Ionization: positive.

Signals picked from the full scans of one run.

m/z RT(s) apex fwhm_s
520.439 953 3.9e1 5
243.877 953 3.8e1 14
692.636 953 3.3e1 3
482.435 953 3.0e1 4
518.433 953 2.7e1 4
509.442 953 2.2e1 4
550.492 953 8.1e1 10
568.533 953 7.5e1 9
660.590 953 6.0e1 32
534.458 953 4.9e1 8
541.521 953 3.3e1 5
691.639 953 2.6e1 3
442.285 953 2.0e1 4
500.473 953 1.9e1 3
245.876 953 1.8e1 4
380.189 954 8.4e1 4
648.583 954 6.7e1 8
602.517 954 5.6e1 9
674.607 954 4.8e1 7
686.598 954 3.8e1 9
583.562 954 3.5e1 9
542.523 954 3.5e1 8
382.189 954 3.4e1 3
765.393 954 2.1e1 4
407.146 954 2.1e1 4
927.151 954 2.0e1 5
737.435 954 1.7e1 4
616.540 954 6.9e1 6
532.445 954 3.4e1 13
537.478 954 3.3e1 5
547.456 954 2.5e1 8
685.586 954 2.3e1 7
839.419 954 1.7e1 8
499.468 954 1.5e1 7
582.548 955 6.8e1 31
605.534 955 4.9e1 27
579.529 955 4.7e1 5
635.581 955 4.1e1 4
670.571 955 4.0e1 8
560.483 955 3.7e1 9
